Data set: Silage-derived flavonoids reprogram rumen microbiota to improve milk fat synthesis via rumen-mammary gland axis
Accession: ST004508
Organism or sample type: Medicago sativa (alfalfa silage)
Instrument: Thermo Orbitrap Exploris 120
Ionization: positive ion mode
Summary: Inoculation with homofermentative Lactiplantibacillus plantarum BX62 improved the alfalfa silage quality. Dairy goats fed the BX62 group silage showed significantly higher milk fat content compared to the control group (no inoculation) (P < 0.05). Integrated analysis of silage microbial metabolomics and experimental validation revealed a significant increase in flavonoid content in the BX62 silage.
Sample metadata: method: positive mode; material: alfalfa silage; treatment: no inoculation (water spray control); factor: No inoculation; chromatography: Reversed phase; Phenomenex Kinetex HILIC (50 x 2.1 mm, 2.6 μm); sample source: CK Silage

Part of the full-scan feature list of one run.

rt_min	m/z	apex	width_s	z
4.57	195.1377	2.2e6	5	-
4.57	336.2511	1.9e6	7	-
4.57	658.5098	1.8e6	3	1
4.57	237.1846	1.5e6	8	-
4.57	329.2690	1.4e6	5	-
4.57	663.4671	1.3e6	3	1
4.57	253.2159	1.3e6	6	-
4.57	428.3375	1.3e6	5	-
4.57	405.2610	5.6e6	6	-
4.57	259.2053	5.1e6	10	-
4.57	380.2782	2.3e6	4	-
4.57	379.2243	2.2e6	4	1
4.58	655.4551	2.1e6	3	-
4.59	406.2949	9.2e6	3	1
4.59	428.2772	3.3e6	3	1
4.59	74.0600	2.8e6	3	-
4.59	666.5300	2.7e6	4	1
4.59	653.4392	2.4e6	3	1
4.59	617.4243	2.2e6	3	1
4.59	383.2574	2.0e6	5	-
4.59	419.2775	1.9e6	8	-
4.59	319.2145	1.9e6	4	-
4.59	611.2502	1.5e6	4	-
4.59	377.2297	5.2e6	4	1
4.59	307.1880	3.7e6	4	1
4.59	103.0864	3.2e6	4	-
4.59	418.3052	2.1e6	3	1
4.59	355.2477	1.7e6	3	-
4.59	87.0915	1.6e6	1	-
4.59	612.4682	1.3e6	3	-
4.60	430.2929	6.5e6	4	1
4.60	285.2058	2.8e6	4	-
4.60	305.2109	2.5e6	3	-
4.60	436.3059	2.3e6	3	1
4.60	273.2058	2.2e6	3	-
4.60	406.2657	1.3e6	6	-
4.60	385.3421	1.8e6	3	-
4.60	386.2908	1.3e6	4	-
4.61	622.5041	6.8e6	3	1
4.61	611.4283	6.2e6	4	1
4.61	557.4571	4.0e6	3	1
4.61	470.3842	2.4e6	4	1
4.61	421.2562	1.5e6	5	-
4.61	668.5460	1.5e6	5	1
4.61	924.5028	1.4e6	4	-
4.62	337.2734	8.2e6	5	1
4.62	614.4839	7.6e6	3	1
4.62	404.3006	7.0e6	3	1
4.62	619.4402	5.8e6	3	1
4.62	340.2842	5.6e6	5	1
4.62	333.1824	5.0e6	4	1
4.62	434.3111	4.5e6	3	1
4.62	597.4578	3.4e6	3	1
4.62	657.3974	2.7e6	4	1
4.62	409.2937	2.0e6	12	-
4.62	389.2664	3.6e6	3	1
4.62	249.2210	2.5e6	4	1
4.62	635.4143	2.4e6	4	1
4.62	396.3108	1.6e6	6	1
4.63	388.3056	7.6e6	3	1
4.63	811.4472	3.5e6	4	1
4.63	643.4179	2.6e6	10	1
4.63	923.4996	2.5e6	5	-
4.63	377.2674	2.1e6	9	-
4.63	435.2715	1.8e6	7	-
4.63	617.4050	1.5e6	3	-
4.63	418.3180	1.4e6	2	-
4.63	676.4135	1.3e6	2	-
4.64	310.2374	1.0e7	4	1
4.64	356.3157	4.1e6	4	1
4.64	795.4525	2.6e6	4	1
4.64	344.3157	2.5e6	5	1
4.64	423.3097	1.5e6	7	-
4.64	638.4627	1.4e6	10	1
4.64	409.2736	2.5e6	5	-
4.64	716.5522	2.5e6	3	1
4.64	553.2805	2.1e6	4	1
4.64	645.4330	1.4e6	11	-
4.64	671.4581	1.3e6	3	-
4.64	278.1880	1.3e6	2	-
4.65	345.2997	8.9e6	4	1
4.65	203.1792	2.8e6	3	-
4.65	457.3666	1.7e6	4	-
4.65	721.5072	1.6e6	3	1
4.65	309.2786	6.1e6	4	1
4.65	440.2795	5.2e6	4	1
4.65	354.2629	2.6e6	3	1
4.65	702.3542	2.3e6	5	1
4.65	322.2364	2.2e6	6	-
4.65	446.2879	2.0e6	5	-
4.65	241.1947	1.7e6	9	-
4.65	387.2555	1.4e6	4	-
4.65	420.3108	1.3e6	3	-
4.66	277.1798	2.4e6	3	-
4.66	670.5099	1.4e6	3	1
4.67	323.2216	7.6e6	3	1
4.67	696.3952	5.7e6	5	1
4.67	345.2034	4.2e6	3	1
4.67	423.2717	3.3e6	3	-
4.67	103.0864	2.8e6	2	-
